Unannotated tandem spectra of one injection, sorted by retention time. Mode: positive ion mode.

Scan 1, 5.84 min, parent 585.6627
m/z 554.2485 1.000, 129.0990 0.813, 228.1310 0.401, 216.1348 0.378, 201.1236 0.362, 534.2220 0.350, 157.0937 0.330, 574.2171 0.295, 555.2407 0.290, 131.1151 0.286, 518.2316 0.274, 536.2158 0.258, 229.1149 0.233, 158.0900 0.221, 574.2054 0.219, 573.2568 0.217, 539.7756 0.210, 244.0914 0.205.

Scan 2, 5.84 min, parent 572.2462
m/z 554.2437 1.000, 516.1843 0.556, 552.2050 0.474, 572.2522 0.460, 534.1901 0.413, 517.1852 0.329, 570.2108 0.329, 535.1970 0.319, 518.1860 0.204, 537.2007 0.202, 556.2411 0.197, 553.2147 0.192, 506.3251 0.173, 290.0131 0.171, 514.1589 0.169, 536.2340 0.151, 355.2690 0.145, 253.1888 0.130.

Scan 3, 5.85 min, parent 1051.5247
m/z 538.2786 1.000, 462.2635 0.263, 520.2687 0.238, 554.2505 0.198, 502.2639 0.186, 539.2845 0.180, 337.2457 0.179, 463.2704 0.166, 882.3897 0.145, 918.6899 0.132, 395.2546 0.130, 923.1912 0.123, 500.2127 0.120, 924.7366 0.114, 501.2149 0.112, 480.2834 0.110, 540.2865 0.109, 464.2857 0.106.

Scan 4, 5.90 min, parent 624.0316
m/z 622.0291 1.000, 540.0058 0.130, 477.9885 0.052, 558.0159 0.044, 393.9694 0.035.

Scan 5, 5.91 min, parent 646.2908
m/z 554.2445 1.000, 555.2465 0.341, 556.2420 0.169, 644.0063 0.131, 572.2607 0.100, 573.2629 0.095, 552.2401 0.074, 173.1310 0.066, 536.2593 0.057, 560.2626 0.057, 485.7498 0.056, 565.2110 0.056, 627.3765 0.049, 538.2384 0.048, 409.3011 0.044, 548.5405 0.043, 487.5192 0.042, 351.1935 0.042.

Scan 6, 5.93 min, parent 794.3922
m/z 173.1266 1.000, 554.2460 0.347, 201.1202 0.343, 316.1497 0.292, 462.2682 0.257, 287.1435 0.216, 768.3725 0.214, 175.1163 0.202, 767.8727 0.187, 308.0971 0.163, 263.1436 0.160, 560.2717 0.157, 337.2561 0.155, 143.1190 0.148, 473.2784 0.146, 247.0696 0.145, 229.1118 0.144, 215.1363 0.142.

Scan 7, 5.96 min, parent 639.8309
m/z 229.1535 1.000, 554.2431 0.487, 251.1505 0.401, 120.0793 0.349, 398.2224 0.277, 545.2784 0.232, 300.1931 0.212, 277.1169 0.211, 229.1172 0.184, 302.1551 0.182, 207.1124 0.181, 364.1657 0.165, 460.2024 0.160, 230.1592 0.153, 234.1202 0.151, 228.1346 0.147, 546.2723 0.137, 285.1326 0.135.

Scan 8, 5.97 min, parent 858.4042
m/z 136.0747 1.000, 223.1110 0.678, 120.0812 0.561, 441.2460 0.467, 293.1174 0.453, 348.1551 0.444, 147.1119 0.427, 641.3306 0.403, 159.0754 0.384, 294.1827 0.348, 259.0962 0.344, 131.0809 0.342, 512.2825 0.331, 102.0566 0.315, 788.4011 0.290, 129.1014 0.286, 228.0971 0.285, 258.1141 0.271.

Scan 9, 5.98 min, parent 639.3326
m/z 229.1547 1.000, 251.1510 0.351, 120.0816 0.194, 129.1013 0.191, 277.1234 0.190, 155.0792 0.180, 110.0741 0.162, 538.2178 0.159, 554.2423 0.149, 227.1406 0.144, 201.1242 0.139, 369.1722 0.134, 227.1728 0.132, 183.1151 0.130, 229.1159 0.129, 545.2747 0.126, 259.0844 0.125, 230.1559 0.124.

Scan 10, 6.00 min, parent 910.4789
m/z 429.2694 1.000, 280.1659 0.909, 245.1839 0.594, 120.0791 0.565, 185.0917 0.559, 167.0798 0.367, 554.2402 0.336, 270.1767 0.311, 314.1586 0.307, 341.1511 0.291, 555.2428 0.285, 576.3292 0.272, 355.2340 0.256, 202.1253 0.245, 298.1737 0.243, 201.1225 0.235, 755.3103 0.233, 430.2750 0.225.

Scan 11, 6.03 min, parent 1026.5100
m/z 601.3321 1.000, 373.1865 0.642, 229.1546 0.397, 345.1895 0.396, 302.1508 0.392, 798.3604 0.362, 602.3338 0.341, 1026.5100 0.329, 462.2704 0.310, 770.3751 0.269, 300.1854 0.258, 799.3575 0.258, 667.3193 0.254, 727.3146 0.202, 504.2157 0.190, 155.0842 0.187, 374.1830 0.185, 480.2734 0.155.

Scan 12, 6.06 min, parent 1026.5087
m/z 601.3334 1.000, 373.1861 0.719, 602.3389 0.710, 1026.5066 0.667, 798.3662 0.664, 229.1549 0.518, 302.1484 0.494, 462.2700 0.468, 799.3751 0.458, 732.3774 0.379, 345.1900 0.365, 172.1054 0.341, 155.0790 0.331, 580.2581 0.319, 956.0568 0.285, 799.3326 0.273, 504.2375 0.261, 727.3238 0.261.

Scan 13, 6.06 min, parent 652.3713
m/z 263.1372 1.000, 554.2485 0.760, 201.1217 0.463, 129.1003 0.311, 555.2546 0.259, 229.1670 0.238, 242.1452 0.227, 200.1018 0.225, 185.0876 0.208, 187.1484 0.208, 536.2280 0.206, 502.2312 0.193, 181.1019 0.186, 270.1785 0.186, 357.2249 0.184, 568.1978 0.184, 173.1252 0.180, 572.2310 0.180.

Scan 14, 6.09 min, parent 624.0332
m/z 622.0290 1.000, 540.0051 0.145, 477.9885 0.049, 558.0169 0.042, 475.9936 0.040, 393.9696 0.036, 455.9878 0.035.

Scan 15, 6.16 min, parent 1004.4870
m/z 120.0796 1.000, 172.1063 0.977, 475.2869 0.871, 129.1009 0.667, 155.0789 0.614, 1000.4927 0.602, 538.2769 0.589, 136.0748 0.574, 1000.7276 0.574, 234.1060 0.568, 554.2428 0.559, 270.1053 0.541, 276.1710 0.525, 200.1009 0.518, 182.0902 0.462, 231.1130 0.462, 751.4484 0.454, 995.4894 0.449.

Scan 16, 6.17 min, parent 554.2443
m/z 554.2438 1.000, 536.2341 0.155, 518.2258 0.071, 537.2327 0.052, 552.2276 0.047, 519.2297 0.023, 136.0721 0.022, 201.1266 0.020, 504.2590 0.020, 484.2373 0.018, 355.1656 0.018, 511.2967 0.017, 500.2147 0.016, 538.2444 0.016, 141.1046 0.015, 433.8425 0.015, 442.0599 0.015, 495.7180 0.015.

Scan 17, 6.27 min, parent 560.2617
m/z 560.2581 1.000, 558.2351 0.154, 504.2072 0.145, 524.2365 0.109, 525.2352 0.104, 337.2520 0.102, 554.2488 0.100, 506.2289 0.097, 557.2453 0.089, 242.0080 0.083, 411.3227 0.080, 522.2225 0.079, 555.2431 0.079, 522.2650 0.079, 537.2631 0.077, 520.2531 0.073, 540.2507 0.073, 223.9920 0.071.

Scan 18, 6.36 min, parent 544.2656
m/z 544.2670 1.000, 542.2530 0.236, 527.2634 0.161, 520.2328 0.146, 233.1899 0.100, 539.2593 0.089, 526.2561 0.086, 536.2367 0.082, 538.2462 0.081, 524.2305 0.077, 542.3170 0.077, 503.2486 0.071, 377.6978 0.066, 499.7119 0.062, 173.1359 0.062, 508.2332 0.062, 393.3198 0.059, 422.4114 0.059.

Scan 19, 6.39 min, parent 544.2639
m/z 544.2690 1.000, 526.2587 0.231, 508.2509 0.159, 542.2521 0.118, 524.2363 0.090, 521.2225 0.081, 253.1958 0.077, 185.1580 0.072, 243.0432 0.070, 140.8283 0.069, 528.2628 0.068, 502.2288 0.065, 229.1640 0.064, 267.2054 0.061, 536.2370 0.061, 513.8044 0.059, 523.2394 0.059, 204.0058 0.059.

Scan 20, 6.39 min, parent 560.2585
m/z 560.2609 1.000, 558.2369 0.360, 337.2554 0.266, 524.2396 0.256, 554.2551 0.188, 538.2500 0.181, 319.2364 0.151, 508.2503 0.150, 549.7676 0.134, 486.2374 0.133, 504.2339 0.129, 341.1516 0.120, 522.1995 0.120, 522.2624 0.120, 526.2532 0.112, 557.2583 0.112, 105.0669 0.109, 429.0557 0.104.

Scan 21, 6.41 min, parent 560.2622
m/z 560.2610 1.000, 558.2387 0.222, 506.2327 0.184, 554.2371 0.183, 524.2350 0.166, 242.0091 0.151, 508.2401 0.130, 480.2086 0.117, 522.2843 0.115, 379.1692 0.106, 511.0788 0.104, 557.2795 0.096, 319.2388 0.095, 193.1088 0.091, 295.2253 0.091, 538.2551 0.091, 201.1533 0.089, 504.2047 0.089.

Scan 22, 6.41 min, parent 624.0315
m/z 622.0295 1.000, 540.0057 0.122, 477.9870 0.061, 558.0177 0.045, 624.0309 0.035, 475.9921 0.033, 393.9695 0.030.

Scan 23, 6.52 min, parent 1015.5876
m/z 464.2830 1.000, 462.2664 0.868, 480.2749 0.652, 465.2914 0.617, 544.2618 0.471, 481.2833 0.420, 463.2723 0.397, 500.3007 0.371, 483.2935 0.318, 339.2686 0.309, 129.1048 0.271, 337.2520 0.269, 516.2909 0.269, 538.2484 0.258, 466.2826 0.248, 986.3541 0.246, 159.0911 0.244, 482.2903 0.241.

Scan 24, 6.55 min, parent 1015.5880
m/z 464.2818 1.000, 462.2678 0.851, 480.2811 0.586, 465.2823 0.344, 215.1404 0.313, 463.2691 0.270, 482.2881 0.270, 498.2830 0.200, 229.1165 0.182, 363.2072 0.180, 990.4711 0.167, 640.3472 0.162, 337.2496 0.160, 504.2866 0.155, 500.3008 0.146, 742.0100 0.142, 764.3599 0.142, 224.1809 0.140.

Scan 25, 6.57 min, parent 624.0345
m/z 622.0296 1.000, 540.0043 0.140, 477.9892 0.061, 558.0170 0.042, 475.9945 0.031, 455.9872 0.030.

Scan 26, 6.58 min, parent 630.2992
m/z 538.2479 1.000, 540.2540 0.297, 539.2523 0.227, 554.2451 0.144, 520.2371 0.120, 544.2715 0.112, 543.1187 0.103, 556.2582 0.097, 542.2494 0.087, 536.2357 0.085, 606.3023 0.079, 547.7581 0.073, 336.8790 0.072, 313.1941 0.071, 187.1145 0.069, 410.1771 0.069, 427.0464 0.068, 558.1146 0.068.

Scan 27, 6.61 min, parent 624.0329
m/z 622.0286 1.000, 540.0052 0.171, 558.0154 0.055, 477.9882 0.047, 393.9715 0.043, 475.9926 0.035.

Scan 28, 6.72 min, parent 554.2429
m/z 554.2451 1.000, 536.2411 0.301, 518.2172 0.204, 537.2384 0.195, 500.2131 0.167, 538.2506 0.134, 520.2068 0.085, 378.9868 0.073, 181.1045 0.069, 227.9933 0.065, 520.2832 0.065, 158.0640 0.062, 511.2969 0.062, 205.0076 0.061, 367.8837 0.061, 475.7049 0.061, 519.2209 0.061, 494.5092 0.060.

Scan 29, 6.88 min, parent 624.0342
m/z 622.0285 1.000, 540.0053 0.163, 477.9903 0.061, 558.0172 0.051, 393.9709 0.043, 624.0300 0.034, 475.9938 0.032, 455.9870 0.030.

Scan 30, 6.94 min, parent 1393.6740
m/z 357.1408 1.000, 244.0920 0.770, 246.1075 0.517, 470.2225 0.466, 358.1429 0.321, 229.0835 0.260, 571.2652 0.256, 553.2581 0.220, 129.1010 0.203, 1390.8381 0.190, 114.0534 0.179, 964.4962 0.178, 133.0599 0.176, 314.1704 0.159, 612.8193 0.157, 612.3220 0.154, 245.0951 0.152, 737.3766 0.152.

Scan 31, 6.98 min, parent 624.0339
m/z 622.0286 1.000, 540.0038 0.113, 558.0177 0.052, 624.0308 0.047, 477.9881 0.047, 455.9875 0.040.

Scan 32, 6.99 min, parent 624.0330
m/z 622.0291 1.000, 540.0065 0.136, 477.9916 0.047, 455.9866 0.037, 558.0164 0.037, 393.9708 0.037, 475.9940 0.031.

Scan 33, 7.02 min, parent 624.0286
m/z 622.0299 1.000, 540.0059 0.108, 477.9893 0.044.

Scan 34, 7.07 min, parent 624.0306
m/z 622.0292 1.000, 540.0078 0.150, 477.9885 0.046, 558.0151 0.046, 413.9754 0.035, 455.9882 0.035, 475.9941 0.031.

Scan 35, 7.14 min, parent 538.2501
m/z 538.2523 1.000, 520.2410 0.281, 184.0748 0.176, 484.2525 0.152, 337.2636 0.146, 314.0719 0.143, 233.2161 0.141, 285.0793 0.141, 408.9489 0.141, 125.0008 0.139, 148.0004 0.129, 450.7645 0.129, 502.2357 0.129, 108.0916 0.127, 211.9909 0.127, 351.9777 0.127, 369.8757 0.127, 372.9249 0.125.

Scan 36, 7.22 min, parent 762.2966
m/z 299.1383 1.000, 475.1716 0.363, 300.1391 0.134, 129.1003 0.087, 476.1739 0.064, 136.0709 0.062, 301.1470 0.051, 584.3412 0.046, 477.1698 0.045, 159.0992 0.044, 685.3810 0.043, 271.1456 0.040, 369.1817 0.039, 120.0785 0.039, 583.2505 0.034, 356.2279 0.033, 231.1296 0.032, 503.2667 0.032.

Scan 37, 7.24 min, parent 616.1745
m/z 616.1776 1.000, 557.1644 0.399, 558.1816 0.206, 574.2723 0.187, 573.2606 0.155, 299.1410 0.144, 217.1538 0.138, 555.1586 0.116, 401.9676 0.115, 331.8024 0.113, 536.2766 0.109, 494.9522 0.102, 411.3226 0.100, 381.1870 0.099, 313.0392 0.097, 417.1230 0.097, 572.4376 0.096, 336.9488 0.093.

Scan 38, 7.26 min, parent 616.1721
m/z 616.1769 1.000, 557.1627 0.616, 558.1628 0.179, 184.0737 0.127, 199.1795 0.101, 391.3490 0.101, 573.2822 0.101, 373.1362 0.098, 299.1426 0.096, 483.9799 0.096, 522.1661 0.096, 421.1201 0.094, 440.8687 0.094, 462.0232 0.093, 252.1530 0.090, 447.0414 0.090, 487.3351 0.088, 335.9664 0.086.

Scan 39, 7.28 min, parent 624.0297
m/z 622.0292 1.000, 540.0057 0.143, 558.0165 0.049, 477.9875 0.046, 455.9877 0.036, 475.9952 0.034, 624.0291 0.033, 393.9684 0.031.

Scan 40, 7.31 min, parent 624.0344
m/z 622.0288 1.000, 540.0047 0.147, 477.9893 0.055, 558.0161 0.049, 624.0318 0.034, 413.9752 0.034, 393.9730 0.031.

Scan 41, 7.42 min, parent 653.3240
m/z 477.2965 1.000, 478.2962 0.496, 479.3041 0.358, 622.0392 0.238, 653.3258 0.233, 314.0715 0.183, 633.8465 0.143, 399.4614 0.134, 480.3190 0.130, 354.1687 0.129, 498.0694 0.129, 433.4489 0.125, 495.3017 0.125, 299.1386 0.123, 129.1033 0.122, 399.3782 0.122, 436.8990 0.120, 591.8312 0.118.

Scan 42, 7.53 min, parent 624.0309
m/z 622.0291 1.000, 540.0051 0.144, 477.9913 0.059, 558.0167 0.046, 413.9765 0.035, 624.0328 0.035, 455.9840 0.034, 393.9695 0.032.

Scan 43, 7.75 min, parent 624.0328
m/z 622.0283 1.000, 540.0054 0.126, 558.0150 0.051, 413.9753 0.037, 624.0291 0.034, 455.9849 0.034, 477.9889 0.033, 393.9703 0.031.

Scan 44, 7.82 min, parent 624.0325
m/z 622.0295 1.000, 540.0060 0.130, 477.9875 0.058, 558.0154 0.046, 455.9874 0.044, 475.9926 0.041, 624.0320 0.036.

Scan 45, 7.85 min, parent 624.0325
m/z 622.0302 1.000, 540.0038 0.116, 558.0180 0.063, 477.9905 0.045, 393.9673 0.032.

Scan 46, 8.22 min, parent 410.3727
m/z 376.3181 1.000, 348.3260 0.501, 410.3743 0.296, 367.3596 0.288, 349.3302 0.265, 377.3246 0.242, 358.3105 0.235, 147.1153 0.231, 338.3388 0.220, 292.2602 0.198, 319.1197 0.192, 135.1146 0.187, 149.1337 0.182, 201.1571 0.168, 359.2505 0.150, 215.1816 0.145, 283.9479 0.136, 198.1883 0.132.

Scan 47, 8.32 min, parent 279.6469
m/z 184.0727 1.000, 124.9998 0.811, 162.9471 0.650, 166.0618 0.385, 136.9312 0.330, 112.9898 0.302, 181.0264 0.283, 258.0359 0.248, 118.9184 0.234, 110.9751 0.221, 97.9686 0.205, 240.0977 0.198, 241.1027 0.196, 192.9560 0.180, 104.9991 0.178, 210.9723 0.177, 131.0023 0.174, 154.9431 0.174.

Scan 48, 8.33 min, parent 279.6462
m/z 184.0730 1.000, 136.9314 0.692, 162.9440 0.546, 124.9993 0.391, 181.0227 0.291, 104.1049 0.253, 135.9214 0.249, 166.0607 0.243, 180.9569 0.240, 110.9719 0.220, 118.9193 0.191, 240.0983 0.178, 181.9622 0.138, 221.0851 0.127, 192.9547 0.126, 198.9658 0.126, 154.9451 0.122, 239.0956 0.121.

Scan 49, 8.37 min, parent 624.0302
m/z 622.0287 1.000, 540.0054 0.160, 477.9902 0.053, 624.0313 0.035, 558.0144 0.033, 415.9728 0.032, 393.9714 0.031.

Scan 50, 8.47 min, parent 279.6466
m/z 184.0718 1.000, 136.9297 0.504, 104.1062 0.456, 162.9456 0.451, 112.9902 0.426, 180.9561 0.222, 124.9988 0.220, 192.9551 0.201, 154.9413 0.200, 118.9202 0.198, 198.9660 0.159, 135.9217 0.155, 166.0627 0.148, 210.9678 0.133, 163.0120 0.090, 139.0292 0.088, 131.0005 0.076, 240.0954 0.073.

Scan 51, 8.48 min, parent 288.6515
m/z 136.9308 1.000, 154.9419 0.813, 192.9563 0.712, 184.0752 0.646, 210.9673 0.457, 185.0813 0.386, 118.9203 0.343, 104.1029 0.333, 125.0000 0.283, 224.0016 0.281, 181.0271 0.262, 196.9304 0.253, 182.9065 0.249, 237.9957 0.242, 256.0075 0.236, 214.9380 0.232, 238.0800 0.232, 211.9691 0.230.

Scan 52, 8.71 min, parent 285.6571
m/z 184.0729 1.000, 136.9310 0.736, 112.9902 0.483, 104.1063 0.414, 192.9576 0.409, 162.9456 0.395, 180.9563 0.385, 154.9404 0.332, 124.9988 0.272, 130.9991 0.208, 210.9677 0.202, 198.9686 0.189, 118.9204 0.155, 181.0272 0.143, 228.9802 0.133, 216.9763 0.127, 254.9886 0.115, 172.9494 0.112.

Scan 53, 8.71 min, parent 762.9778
m/z 104.1067 1.000, 459.2469 0.829, 518.3216 0.798, 515.8154 0.513, 515.3143 0.452, 184.0719 0.404, 762.9772 0.338, 478.3296 0.262, 460.2517 0.224, 519.3134 0.215, 496.3369 0.199, 105.1090 0.149, 485.7826 0.146, 516.8082 0.138, 330.1445 0.123, 313.2745 0.110, 516.3185 0.109, 479.3341 0.105.

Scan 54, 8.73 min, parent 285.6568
m/z 184.0719 1.000, 112.9887 0.676, 104.1075 0.392, 162.9468 0.387, 210.9686 0.387, 136.9300 0.368, 124.9981 0.311, 180.9585 0.265, 154.9396 0.254, 192.9563 0.246, 118.9198 0.212, 254.9937 0.170, 166.0598 0.153, 240.0298 0.150, 228.9758 0.135, 95.0842 0.128, 236.9803 0.117, 172.9554 0.110.

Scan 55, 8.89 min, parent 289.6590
m/z 184.0748 1.000, 136.9335 0.500, 256.0018 0.396, 181.0253 0.387, 104.1064 0.271, 130.9997 0.257, 196.9306 0.243, 118.9207 0.221, 124.9987 0.211, 135.9215 0.205, 240.0275 0.203, 154.9412 0.199, 210.9679 0.199, 201.9305 0.197, 170.9125 0.189, 185.0784 0.189, 180.9570 0.183, 192.9570 0.183.

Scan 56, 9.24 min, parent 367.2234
m/z 119.0864 1.000, 172.1105 0.930, 146.0940 0.836, 176.1459 0.828, 143.0851 0.789, 129.0667 0.750, 288.1971 0.719, 315.1485 0.664, 316.9909 0.617, 142.0734 0.594, 248.1021 0.594, 157.0973 0.578, 187.9853 0.562, 314.2059 0.562, 195.9653 0.547, 212.9104 0.547, 250.9787 0.531, 317.7933 0.531.

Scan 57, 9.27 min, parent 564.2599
m/z 477.2278 1.000, 459.2178 0.772, 495.2388 0.486, 468.2183 0.419, 534.2437 0.230, 192.9575 0.225, 478.2331 0.220, 460.2244 0.211, 184.0727 0.203, 210.9641 0.187, 154.9482 0.178, 468.7253 0.161, 344.0919 0.160, 328.8809 0.149, 267.9849 0.145, 459.7188 0.120, 229.9707 0.114, 496.2410 0.114.

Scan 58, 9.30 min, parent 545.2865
m/z 341.3041 1.000, 477.2281 0.631, 461.2615 0.507, 184.0718 0.413, 459.2182 0.391, 207.9984 0.237, 146.9799 0.219, 495.2394 0.217, 478.2327 0.209, 342.3062 0.181, 136.9312 0.153, 487.2757 0.150, 290.9336 0.147, 534.2453 0.145, 308.9417 0.135, 192.9574 0.135, 228.9775 0.134, 443.2541 0.134.

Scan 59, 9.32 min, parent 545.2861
m/z 341.3037 1.000, 461.2616 0.697, 477.2267 0.671, 184.0729 0.451, 487.2769 0.331, 146.9798 0.330, 495.2368 0.290, 459.2179 0.253, 478.2301 0.249, 207.9977 0.191, 443.2540 0.185, 210.9680 0.180, 192.9531 0.179, 534.2437 0.177, 342.3073 0.162, 136.9297 0.152, 308.9408 0.120, 460.2182 0.107.

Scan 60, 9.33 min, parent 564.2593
m/z 477.2276 1.000, 459.2160 0.795, 495.2361 0.399, 534.2505 0.368, 478.2300 0.359, 468.2198 0.264, 192.9540 0.250, 210.9668 0.248, 184.0728 0.221, 459.7198 0.164, 136.9304 0.150, 460.2194 0.150, 479.2294 0.143, 154.9409 0.137, 535.2446 0.129, 470.7206 0.112, 468.7177 0.109, 174.9433 0.102.

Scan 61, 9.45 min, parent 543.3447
m/z 487.2786 1.000, 104.1051 0.233, 341.3049 0.198, 146.9814 0.171, 184.0733 0.169, 488.2789 0.113, 459.2161 0.096, 477.2306 0.092, 513.8113 0.054, 524.3738 0.049, 506.3623 0.046, 192.9586 0.040, 543.3419 0.039, 534.2416 0.038, 495.2366 0.037, 421.2010 0.036, 443.2491 0.034, 342.3060 0.033.

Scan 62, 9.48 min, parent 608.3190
m/z 605.4211 1.000, 606.4216 0.400, 104.1043 0.318, 477.2286 0.231, 495.2297 0.163, 608.3162 0.159, 506.2901 0.139, 503.2343 0.130, 184.0754 0.126, 513.7822 0.120, 192.9568 0.105, 459.2258 0.101, 401.0845 0.090, 425.4007 0.087, 244.9367 0.083, 582.1978 0.080, 268.0046 0.079, 464.7567 0.079.

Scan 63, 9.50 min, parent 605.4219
m/z 605.4222 1.000, 104.1052 0.118, 506.2842 0.082, 534.2495 0.069, 162.9456 0.066, 562.3079 0.064, 495.2293 0.060, 298.8374 0.051, 487.2848 0.050, 459.2160 0.048, 319.1167 0.045, 342.3052 0.042, 562.4159 0.042, 371.3431 0.040, 402.9101 0.040, 338.6788 0.040, 577.6400 0.040, 372.9710 0.039.

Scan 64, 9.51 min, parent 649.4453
m/z 649.4515 1.000, 477.2416 0.073, 503.2223 0.063, 462.4940 0.061, 502.2183 0.059, 332.0238 0.057, 368.8697 0.055, 530.2241 0.054, 548.2057 0.054, 523.4633 0.053, 264.9788 0.053, 452.0927 0.053, 489.2263 0.053, 412.0780 0.052, 470.2087 0.052, 487.5286 0.052, 129.1038 0.051, 499.5191 0.050.

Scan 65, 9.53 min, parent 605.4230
m/z 605.4214 1.000, 534.2700 0.165, 104.1054 0.145, 477.2292 0.142, 180.9521 0.125, 487.2750 0.112, 350.9740 0.108, 532.2333 0.098, 490.0675 0.097, 295.0648 0.096, 421.9661 0.094, 292.9559 0.090, 277.1212 0.088, 472.2479 0.088, 376.0831 0.085, 429.8810 0.085, 494.0717 0.082, 459.6991 0.080.

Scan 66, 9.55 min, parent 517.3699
m/z 517.3690 1.000, 184.0709 0.051, 289.0618 0.042, 429.7161 0.041, 390.2870 0.040, 428.7471 0.040, 438.2028 0.040, 243.1646 0.039, 422.6943 0.039, 296.9756 0.037, 118.9586 0.037, 290.9462 0.036, 410.7541 0.036, 493.8286 0.036, 257.0723 0.035, 418.8853 0.035, 486.4572 0.035, 252.0141 0.034.

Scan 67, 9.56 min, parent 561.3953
m/z 561.3975 1.000, 477.2294 0.129, 495.2265 0.093, 472.1757 0.088, 468.2043 0.082, 262.9773 0.076, 349.8564 0.075, 393.2020 0.075, 490.9880 0.071, 292.0029 0.070, 480.5886 0.070, 192.9486 0.067, 395.1028 0.067, 418.3925 0.066, 228.9173 0.065, 360.9250 0.064, 387.4025 0.064, 448.3008 0.064.

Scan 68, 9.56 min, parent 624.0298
m/z 622.0298 1.000, 540.0047 0.132, 477.9915 0.044, 393.9690 0.041, 558.0164 0.040.

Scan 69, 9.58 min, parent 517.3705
m/z 517.3685 1.000, 443.6650 0.098, 184.0705 0.095, 250.9916 0.095, 104.1053 0.087, 515.1007 0.084, 95.0852 0.078, 110.0997 0.077, 181.0112 0.077, 272.0232 0.076, 295.8073 0.076, 407.0276 0.076, 399.2753 0.075, 311.0041 0.074, 425.0874 0.074, 447.3364 0.074, 495.5817 0.073, 294.3183 0.072.

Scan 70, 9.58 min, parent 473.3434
m/z 473.3421 1.000, 311.3549 0.068, 352.1497 0.060, 352.8821 0.059, 231.0905 0.058, 303.2646 0.056, 404.9023 0.056, 202.9982 0.055, 294.6857 0.055, 372.9482 0.055, 377.1069 0.055, 295.0001 0.053, 334.9352 0.053, 122.1051 0.052, 115.9691 0.050, 339.7787 0.050, 344.3540 0.050, 351.1607 0.048.

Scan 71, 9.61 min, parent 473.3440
m/z 473.3451 1.000, 470.8046 0.071, 397.1900 0.060, 173.1328 0.059, 137.1377 0.056, 393.8257 0.056, 433.1968 0.056, 188.0427 0.055, 415.8926 0.055, 429.1964 0.054, 179.0323 0.053, 240.9351 0.053, 328.8908 0.051, 149.1044 0.050, 304.1072 0.050, 326.9158 0.050, 406.9632 0.050, 112.9920 0.050.

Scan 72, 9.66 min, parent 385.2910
m/z 385.2908 1.000, 267.1597 0.195, 341.2402 0.180, 179.9778 0.171, 140.9820 0.153, 218.9437 0.136, 294.9008 0.130, 222.8779 0.129, 312.1035 0.129, 359.0777 0.129, 278.0763 0.127, 290.0066 0.127, 209.0053 0.120, 285.2575 0.120, 248.0865 0.118, 297.9058 0.118, 324.3229 0.116, 258.8880 0.114.

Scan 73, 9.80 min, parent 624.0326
m/z 622.0289 1.000, 540.0049 0.114, 477.9903 0.059, 475.9928 0.045, 558.0158 0.039, 455.9867 0.034, 541.0124 0.031, 413.9765 0.031.

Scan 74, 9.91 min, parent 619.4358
m/z 540.0068 1.000, 619.4357 0.821, 558.0142 0.483, 477.9868 0.466, 393.9732 0.382, 475.9899 0.274, 415.9755 0.232, 455.9858 0.199, 541.0067 0.178, 478.9850 0.139, 413.9751 0.139, 331.9500 0.131, 125.9912 0.123, 289.9485 0.123, 269.9975 0.114, 354.9395 0.107, 309.9534 0.100, 269.9371 0.096.

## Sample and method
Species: Mus musculus
Instrument: maXis
Study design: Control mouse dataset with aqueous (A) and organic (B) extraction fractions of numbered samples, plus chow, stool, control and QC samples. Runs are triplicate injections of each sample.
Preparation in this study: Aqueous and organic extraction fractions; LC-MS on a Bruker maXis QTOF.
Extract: aqueous
Title: Mouse dataset
Tags: Mouse
